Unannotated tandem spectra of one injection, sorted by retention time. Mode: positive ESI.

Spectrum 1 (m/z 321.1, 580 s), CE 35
strong (>30%): 159.1 185.1 275.0 303.1
medium (5-30%): 157.0 191.2 192.2 217.0 231.2 276.7 312.8
weak (<5%): 234.0

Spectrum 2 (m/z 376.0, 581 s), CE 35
strong (>30%): 308.0

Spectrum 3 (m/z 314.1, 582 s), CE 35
strong (>30%): 135.1 185.1 296.9
medium (5-30%): 117.1 278.8 296.2
weak (<5%): 295.4

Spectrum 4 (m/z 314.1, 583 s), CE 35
strong (>30%): 135.1 296.9
medium (5-30%): 117.1 185.2 278.9 295.9

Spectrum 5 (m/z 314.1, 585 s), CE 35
strong (>30%): 135.0 296.8
medium (5-30%): 117.1 185.2 278.8 296.1
weak (<5%): 286.0

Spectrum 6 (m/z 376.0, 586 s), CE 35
strong (>30%): 308.0

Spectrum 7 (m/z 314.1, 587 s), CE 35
strong (>30%): 135.1 296.3 297.0
medium (5-30%): 117.0 185.1 248.0 279.0 286.0
weak (<5%): 278.1

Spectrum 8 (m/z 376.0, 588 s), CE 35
strong (>30%): 308.0

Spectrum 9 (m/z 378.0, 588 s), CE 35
strong (>30%): 310.0

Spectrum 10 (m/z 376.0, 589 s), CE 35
strong (>30%): 308.0

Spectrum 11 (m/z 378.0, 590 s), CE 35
strong (>30%): 310.0

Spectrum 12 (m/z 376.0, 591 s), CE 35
strong (>30%): 308.0

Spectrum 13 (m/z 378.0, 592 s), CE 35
strong (>30%): 310.0

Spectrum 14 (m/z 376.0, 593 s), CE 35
strong (>30%): 308.0

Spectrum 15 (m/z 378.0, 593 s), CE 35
strong (>30%): 310.0

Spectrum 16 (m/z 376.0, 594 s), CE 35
strong (>30%): 308.0

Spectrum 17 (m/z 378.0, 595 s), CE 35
strong (>30%): 310.0

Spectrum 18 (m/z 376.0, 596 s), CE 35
strong (>30%): 308.0

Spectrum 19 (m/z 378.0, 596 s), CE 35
strong (>30%): 310.0

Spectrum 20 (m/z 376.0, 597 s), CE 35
strong (>30%): 308.0

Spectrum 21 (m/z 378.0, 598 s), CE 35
strong (>30%): 310.0

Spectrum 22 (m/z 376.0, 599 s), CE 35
strong (>30%): 307.9

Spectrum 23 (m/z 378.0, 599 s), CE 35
strong (>30%): 310.0

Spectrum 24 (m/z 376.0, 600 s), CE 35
strong (>30%): 308.0

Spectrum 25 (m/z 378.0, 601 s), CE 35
strong (>30%): 310.0

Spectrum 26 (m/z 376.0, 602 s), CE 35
strong (>30%): 307.9

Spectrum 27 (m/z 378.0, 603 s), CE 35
strong (>30%): 310.0

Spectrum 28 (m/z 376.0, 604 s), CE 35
strong (>30%): 308.0

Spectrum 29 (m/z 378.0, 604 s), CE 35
strong (>30%): 310.0

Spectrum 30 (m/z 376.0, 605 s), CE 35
strong (>30%): 308.0

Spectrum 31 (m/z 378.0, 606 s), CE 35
strong (>30%): 310.0

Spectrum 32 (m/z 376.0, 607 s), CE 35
strong (>30%): 308.0

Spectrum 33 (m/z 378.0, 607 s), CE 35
strong (>30%): 310.0

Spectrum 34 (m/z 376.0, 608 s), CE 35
strong (>30%): 308.0

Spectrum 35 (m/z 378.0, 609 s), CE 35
strong (>30%): 310.0

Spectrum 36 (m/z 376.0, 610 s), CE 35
strong (>30%): 308.0

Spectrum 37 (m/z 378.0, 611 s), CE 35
strong (>30%): 310.0

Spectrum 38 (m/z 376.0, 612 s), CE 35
strong (>30%): 308.0

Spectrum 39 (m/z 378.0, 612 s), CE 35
strong (>30%): 310.0

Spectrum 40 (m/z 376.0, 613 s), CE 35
strong (>30%): 308.0

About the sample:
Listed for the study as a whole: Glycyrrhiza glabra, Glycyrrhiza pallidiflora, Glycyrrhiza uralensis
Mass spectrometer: LTQ-FT (Thermo Fisher Scientific)
This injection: isolate: KDRI2022_SE34_GG0001; tissue: leaf; organism: Glycyrrhiza glabra
Title: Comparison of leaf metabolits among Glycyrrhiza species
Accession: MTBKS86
